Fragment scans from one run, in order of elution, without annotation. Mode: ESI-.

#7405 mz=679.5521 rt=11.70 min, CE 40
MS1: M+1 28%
56.915  259, 59.013  1000, 96.962  283, 149.021  328, 267.289  323, 298.120  368, 381.653  295, 394.174  274, 394.718  279, 557.143  307, 565.391  319, 594.537  348

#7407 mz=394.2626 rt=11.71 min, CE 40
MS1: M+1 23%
59.013  224, 61.987  1000, 96.959  135, 219.158  104, 301.793  222, 312.173  178

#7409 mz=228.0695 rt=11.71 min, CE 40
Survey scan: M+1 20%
57.034  83, 72.894  85, 92.043  111, 92.050  243, 93.033  161, 141.001  339, 146.964  92, 156.011  949, 160.074  88, 207.203  105, 228.070  1000

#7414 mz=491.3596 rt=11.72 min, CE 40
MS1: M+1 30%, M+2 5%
58.995  424, 61.987  623, 202.835  492, 213.142  465, 213.979  545, 255.881  561, 301.778  1000

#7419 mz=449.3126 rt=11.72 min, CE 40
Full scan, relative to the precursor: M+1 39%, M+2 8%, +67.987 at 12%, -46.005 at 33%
63.938  654, 134.912  667, 145.140  622, 301.798  1000, 336.982  698

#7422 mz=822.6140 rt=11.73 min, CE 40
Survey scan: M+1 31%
61.987  1000, 66.009  104, 73.900  77, 150.108  77, 154.815  90, 163.023  95, 218.083  105, 777.698  100

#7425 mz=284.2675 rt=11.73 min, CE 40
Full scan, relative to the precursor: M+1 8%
58.411  43, 71.160  44, 73.215  36, 91.607  39, 106.410  49, 108.065  38, 160.243  48, 284.268  1000

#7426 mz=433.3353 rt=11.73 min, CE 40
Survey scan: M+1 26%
51.910  125, 59.013  1000, 154.983  130, 301.778  187, 301.809  162

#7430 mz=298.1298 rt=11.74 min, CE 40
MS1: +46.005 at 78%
60.974  430, 77.964  96, 166.032  123, 183.012  109, 184.014  102, 184.042  1000

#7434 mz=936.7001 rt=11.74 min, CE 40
247.292  513, 301.778  1000, 301.811  768, 304.739  580, 461.447  645

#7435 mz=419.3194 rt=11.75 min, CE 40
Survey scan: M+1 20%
59.013  1000, 72.923  286, 83.986  281, 168.149  301, 301.803  604, 404.422  287

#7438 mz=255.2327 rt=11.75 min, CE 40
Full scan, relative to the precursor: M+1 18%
151.057  8, 255.233  1000

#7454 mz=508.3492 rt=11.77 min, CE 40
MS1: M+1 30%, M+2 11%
61.987  1000, 138.066  167, 301.794  286, 413.174  212

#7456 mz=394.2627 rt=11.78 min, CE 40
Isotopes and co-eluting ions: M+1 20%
59.013  246, 61.987  1000, 128.058  123, 301.800  585, 309.174  148, 312.173  206, 377.153  124

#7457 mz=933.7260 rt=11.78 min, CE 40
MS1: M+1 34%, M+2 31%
95.988  238, 166.883  244, 294.713  239, 301.782  952, 320.018  275, 572.320  288, 595.291  309, 625.279  318, 741.606  1000, 873.700  496

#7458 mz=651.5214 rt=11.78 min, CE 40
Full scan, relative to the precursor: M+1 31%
55.490  246, 57.706  250, 57.723  271, 59.013  1000, 70.325  335, 71.789  335, 76.723  271, 150.371  275, 387.620  280, 434.565  307

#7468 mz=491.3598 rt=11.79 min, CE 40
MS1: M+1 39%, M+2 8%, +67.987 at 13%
52.994  346, 75.041  434, 140.918  367, 217.108  403, 301.780  1000, 391.235  505, 450.169  460

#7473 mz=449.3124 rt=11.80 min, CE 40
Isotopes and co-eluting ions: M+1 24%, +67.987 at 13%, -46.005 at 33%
61.987  728, 184.052  599, 230.801  645, 284.837  760, 301.785  1000, 438.380  614

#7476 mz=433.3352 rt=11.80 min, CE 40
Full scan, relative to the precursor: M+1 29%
59.012  1000, 119.087  91, 127.049  103, 129.841  97, 301.777  129

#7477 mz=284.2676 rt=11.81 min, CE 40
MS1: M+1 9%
75.974  45, 183.022  46, 211.988  50, 244.056  39, 284.268  1000

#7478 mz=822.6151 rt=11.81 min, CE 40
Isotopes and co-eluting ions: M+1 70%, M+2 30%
61.906  62, 61.987  1000, 352.738  64, 356.899  63, 426.020  72, 485.020  65

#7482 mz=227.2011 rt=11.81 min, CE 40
59.879  76, 63.165  74, 66.777  87, 116.774  77, 145.471  70, 185.045  96, 227.201  1000

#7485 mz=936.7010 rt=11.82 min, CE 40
286.803  600, 301.771  946, 301.808  1000, 323.873  549, 685.855  568

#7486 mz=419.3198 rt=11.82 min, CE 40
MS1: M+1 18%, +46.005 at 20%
55.087  236, 59.013  1000, 64.943  231, 87.937  263, 118.850  236, 178.071  265, 212.037  271, 255.234  239, 287.942  245, 301.792  594

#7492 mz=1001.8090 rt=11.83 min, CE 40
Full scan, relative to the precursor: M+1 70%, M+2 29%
134.861  77, 301.783  117, 446.430  93, 863.539  90, 941.787  1000

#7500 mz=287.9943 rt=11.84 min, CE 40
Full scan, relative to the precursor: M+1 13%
59.013  1000, 61.031  40, 158.937  56, 203.972  84, 227.972  54

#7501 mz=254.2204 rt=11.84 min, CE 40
61.987  62, 65.216  69, 66.611  64, 70.832  57, 74.358  63, 82.621  60, 100.257  79, 101.818  66, 119.662  68, 125.587  67, 186.113  92, 190.538  70, 254.221  1000

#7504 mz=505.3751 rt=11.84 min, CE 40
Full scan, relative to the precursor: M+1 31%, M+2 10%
59.012  1000, 301.795  80, 445.352  59

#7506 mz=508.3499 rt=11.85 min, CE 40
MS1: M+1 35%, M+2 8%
59.013  154, 61.987  1000, 229.006  151, 294.323  144

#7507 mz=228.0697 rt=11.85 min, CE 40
57.927  118, 92.050  296, 141.001  333, 156.012  1000, 228.070  993

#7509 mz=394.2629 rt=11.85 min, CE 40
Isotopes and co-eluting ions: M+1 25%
59.013  289, 61.987  1000, 167.199  100, 301.803  158, 312.173  220, 377.844  115

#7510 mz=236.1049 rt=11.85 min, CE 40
177.092  406, 192.115  338, 236.104  1000

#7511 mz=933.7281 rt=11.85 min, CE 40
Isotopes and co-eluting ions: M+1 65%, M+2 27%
164.985  207, 230.001  196, 281.849  209, 301.786  765, 375.671  210, 412.336  207, 412.404  223, 741.604  1000

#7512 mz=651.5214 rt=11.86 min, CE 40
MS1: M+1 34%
57.044  205, 59.013  1000, 97.950  202, 99.899  185, 301.786  441, 380.225  242, 387.465  218, 526.773  212

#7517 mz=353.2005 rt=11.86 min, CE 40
96.959  645, 114.079  106, 301.785  153, 353.201  1000

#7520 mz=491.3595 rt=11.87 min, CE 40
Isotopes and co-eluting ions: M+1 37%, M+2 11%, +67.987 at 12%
59.012  1000, 257.771  880, 274.229  869, 275.777  758

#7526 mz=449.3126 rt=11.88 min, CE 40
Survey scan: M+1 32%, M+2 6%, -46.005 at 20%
61.898  595, 154.148  679, 180.172  597, 217.860  661, 301.774  1000

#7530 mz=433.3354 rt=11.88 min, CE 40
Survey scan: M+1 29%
59.013  1000, 63.036  66, 138.004  78, 144.092  106, 300.182  70, 301.780  112

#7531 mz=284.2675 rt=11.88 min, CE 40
61.987  51, 81.069  35, 284.268  1000

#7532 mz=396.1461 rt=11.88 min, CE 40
61.987  223, 91.127  66, 183.012  168, 311.168  1000, 396.150  100

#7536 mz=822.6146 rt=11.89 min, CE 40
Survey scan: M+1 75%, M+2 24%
61.987  1000, 157.988  40, 301.798  81, 549.676  52, 648.846  46

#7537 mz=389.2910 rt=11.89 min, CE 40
59.013  1000, 79.957  181, 87.092  200, 138.015  219, 213.251  209, 301.792  406

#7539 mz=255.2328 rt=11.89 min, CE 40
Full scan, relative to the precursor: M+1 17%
63.807  11, 255.233  1000

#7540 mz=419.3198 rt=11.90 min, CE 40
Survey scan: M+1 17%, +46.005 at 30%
59.013  874, 92.769  199, 96.091  197, 100.180  182, 133.626  235, 301.789  1000

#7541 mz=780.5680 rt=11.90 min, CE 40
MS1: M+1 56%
61.987  1000, 301.802  392, 328.014  78, 493.865  66

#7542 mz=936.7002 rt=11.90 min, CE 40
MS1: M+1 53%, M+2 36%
65.551  888, 105.199  979, 188.114  903, 235.470  898, 310.523  928, 321.743  1000, 508.016  917

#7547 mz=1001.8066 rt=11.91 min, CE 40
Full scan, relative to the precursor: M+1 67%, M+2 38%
269.111  56, 301.792  93, 652.416  66, 657.056  64, 687.486  117, 923.773  66, 941.788  1000

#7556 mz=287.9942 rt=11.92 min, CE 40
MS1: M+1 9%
59.013  1000, 158.939  48, 203.972  46, 227.973  88

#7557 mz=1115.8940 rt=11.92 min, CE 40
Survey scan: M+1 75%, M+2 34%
177.107  72, 211.878  74, 241.793  73, 301.795  129, 400.324  74, 536.907  72, 1055.869  1000

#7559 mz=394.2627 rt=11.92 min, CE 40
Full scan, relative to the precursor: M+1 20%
59.013  167, 61.987  1000, 96.959  147, 98.137  86, 301.807  230, 309.176  187, 312.171  192

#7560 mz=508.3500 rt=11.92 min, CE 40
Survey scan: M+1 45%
59.013  168, 61.987  1000, 212.262  144, 223.787  163, 275.266  147, 301.785  256, 436.150  158, 437.847  151, 439.506  181, 473.123  169, 473.435  152

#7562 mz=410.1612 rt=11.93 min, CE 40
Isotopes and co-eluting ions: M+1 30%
54.969  62, 61.987  148, 183.011  321, 325.184  1000, 410.164  129

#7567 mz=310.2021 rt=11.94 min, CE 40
61.987  152, 96.959  137, 98.023  1000, 147.880  136, 213.865  118, 266.212  222, 301.782  159

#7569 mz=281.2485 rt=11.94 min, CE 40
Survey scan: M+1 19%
235.045  5, 281.249  1000

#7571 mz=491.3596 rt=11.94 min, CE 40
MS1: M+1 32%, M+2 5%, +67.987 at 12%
61.987  842, 87.937  521, 135.893  539, 170.840  529, 278.255  548, 301.781  703, 301.811  1000

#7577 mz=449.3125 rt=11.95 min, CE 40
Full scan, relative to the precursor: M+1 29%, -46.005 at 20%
61.987  980, 80.252  470, 80.367  539, 90.497  543, 301.792  1000, 303.573  615, 416.115  525

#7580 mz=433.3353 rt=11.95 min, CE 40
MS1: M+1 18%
59.012  1000, 61.987  102, 85.897  68, 101.879  72, 301.800  74, 393.231  78

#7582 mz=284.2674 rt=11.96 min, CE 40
52.076  29, 65.046  30, 68.433  31, 116.305  28, 140.199  31, 284.267  1000

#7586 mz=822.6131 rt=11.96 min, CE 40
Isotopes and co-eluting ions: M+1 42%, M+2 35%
61.987  1000, 216.757  44, 301.804  94, 456.687  43, 537.095  49

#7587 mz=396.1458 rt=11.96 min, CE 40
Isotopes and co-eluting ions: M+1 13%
61.987  171, 183.011  360, 301.777  63, 311.169  1000, 396.146  135

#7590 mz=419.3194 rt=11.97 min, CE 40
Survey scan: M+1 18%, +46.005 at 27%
59.012  1000, 192.912  182, 197.228  183, 301.799  482, 375.159  222

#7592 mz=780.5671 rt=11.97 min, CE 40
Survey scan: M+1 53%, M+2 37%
60.686  52, 61.987  1000, 65.260  49, 82.633  55, 136.278  54, 157.471  61, 211.276  54, 262.885  60, 301.793  105, 315.511  52

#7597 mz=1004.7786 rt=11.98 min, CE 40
249.327  349, 301.779  457, 311.484  355, 944.786  1000

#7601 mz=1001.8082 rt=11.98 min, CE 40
192.131  43, 301.781  68, 687.491  71, 941.783  1000

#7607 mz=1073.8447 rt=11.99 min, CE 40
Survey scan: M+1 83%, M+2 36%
251.202  78, 273.801  62, 301.793  98, 941.783  217, 997.790  143, 1013.824  1000

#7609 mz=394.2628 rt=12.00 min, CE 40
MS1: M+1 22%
52.993  83, 59.013  355, 61.017  93, 61.987  1000, 96.959  171, 208.789  102, 223.781  88, 301.790  264, 309.175  287, 312.175  204, 326.187  92

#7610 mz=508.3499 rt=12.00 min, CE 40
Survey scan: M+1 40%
59.013  365, 61.987  1000, 68.996  157, 105.013  136, 138.004  166, 170.125  144, 301.780  828

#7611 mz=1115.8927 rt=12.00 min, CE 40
182.231  40, 301.787  52, 593.843  45, 965.546  47, 1025.832  60, 1055.873  1000

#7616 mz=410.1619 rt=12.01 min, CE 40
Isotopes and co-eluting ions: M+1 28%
61.987  186, 183.011  274, 211.881  48, 301.769  140, 301.812  146, 316.765  42, 325.185  1000, 392.238  78, 410.162  141

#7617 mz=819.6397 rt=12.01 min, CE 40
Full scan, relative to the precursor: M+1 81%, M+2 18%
59.013  207, 301.791  385, 555.199  209, 627.522  1000, 759.617  440

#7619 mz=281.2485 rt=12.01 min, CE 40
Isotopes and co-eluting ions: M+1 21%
70.315  11, 281.248  1000

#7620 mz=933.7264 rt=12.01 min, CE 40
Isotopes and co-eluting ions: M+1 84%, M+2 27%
72.946  163, 210.982  187, 301.795  312, 307.758  155, 558.271  197, 741.612  1000, 873.698  329

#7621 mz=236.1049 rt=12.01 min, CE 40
61.987  152, 79.956  116, 177.091  500, 179.095  100, 192.115  280, 236.105  1000

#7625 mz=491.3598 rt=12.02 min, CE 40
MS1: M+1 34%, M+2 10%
142.177  638, 219.786  641, 220.042  665, 301.798  1000

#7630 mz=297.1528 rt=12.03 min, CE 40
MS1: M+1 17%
183.011  448, 184.019  53, 297.153  1000

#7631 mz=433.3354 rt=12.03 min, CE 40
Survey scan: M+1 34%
59.012  1000, 61.987  61, 176.847  45, 286.027  63, 301.792  95

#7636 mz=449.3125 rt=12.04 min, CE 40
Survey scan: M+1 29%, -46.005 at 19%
87.865  601, 92.877  483, 182.079  465, 301.803  1000

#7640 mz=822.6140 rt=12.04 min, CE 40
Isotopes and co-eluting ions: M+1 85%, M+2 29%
61.987  1000, 301.788  53

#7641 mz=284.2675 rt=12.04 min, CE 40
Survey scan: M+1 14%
54.440  24, 54.597  24, 80.402  24, 138.708  26, 216.283  27, 284.267  1000

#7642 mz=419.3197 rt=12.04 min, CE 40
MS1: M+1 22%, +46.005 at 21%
56.713  167, 58.793  146, 59.013  1000, 62.164  174, 62.729  176, 65.838  184, 81.854  159, 83.189  145, 111.127  166, 158.434  167, 162.487  159, 301.794  285

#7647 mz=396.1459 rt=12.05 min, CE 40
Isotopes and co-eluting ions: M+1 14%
61.987  182, 117.852  43, 183.011  267, 301.793  77, 311.168  1000, 396.144  75

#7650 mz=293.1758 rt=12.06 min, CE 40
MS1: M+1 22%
71.013  50, 79.956  94, 96.959  406, 136.088  186, 177.091  65, 192.115  178, 193.159  323, 205.124  87, 220.146  523, 221.154  1000, 236.105  753, 249.184  122, 293.177  592

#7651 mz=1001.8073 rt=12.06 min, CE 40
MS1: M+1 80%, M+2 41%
301.803  57, 669.476  59, 687.487  75, 941.784  1000

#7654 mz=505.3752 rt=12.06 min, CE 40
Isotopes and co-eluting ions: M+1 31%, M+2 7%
59.013  1000, 301.778  41, 445.352  82

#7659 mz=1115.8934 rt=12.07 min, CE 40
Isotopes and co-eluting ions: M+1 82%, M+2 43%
301.786  64, 1025.819  65, 1055.873  1000

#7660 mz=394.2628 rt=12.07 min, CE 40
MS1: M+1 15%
59.013  475, 61.987  1000, 96.959  205, 268.307  112, 301.803  264, 309.175  267, 312.171  199, 334.985  108, 345.687  113, 364.994  106

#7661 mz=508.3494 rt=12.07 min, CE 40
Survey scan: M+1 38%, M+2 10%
59.013  247, 61.987  827, 225.774  147, 246.989  155, 301.798  1000

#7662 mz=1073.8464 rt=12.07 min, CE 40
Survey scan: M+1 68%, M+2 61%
258.950  43, 316.059  42, 343.181  43, 488.874  45, 522.912  46, 759.526  101, 941.783  361, 997.801  240, 1013.824  1000, 1015.810  74

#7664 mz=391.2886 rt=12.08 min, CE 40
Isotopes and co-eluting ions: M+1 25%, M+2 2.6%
59.013  1000

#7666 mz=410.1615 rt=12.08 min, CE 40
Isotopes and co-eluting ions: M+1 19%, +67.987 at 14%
61.987  129, 73.925  40, 108.090  40, 183.012  260, 301.770  75, 301.807  87, 325.184  1000, 335.247  48, 410.160  99

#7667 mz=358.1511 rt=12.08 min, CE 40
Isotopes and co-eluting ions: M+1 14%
50.939  168, 59.013  1000, 62.957  186, 88.121  172, 156.862  183, 184.044  526, 294.834  183, 298.130  242, 339.976  187

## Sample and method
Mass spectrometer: Thermo Q Exactive HF hybrid Orbitrap
Run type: blank
Dataset: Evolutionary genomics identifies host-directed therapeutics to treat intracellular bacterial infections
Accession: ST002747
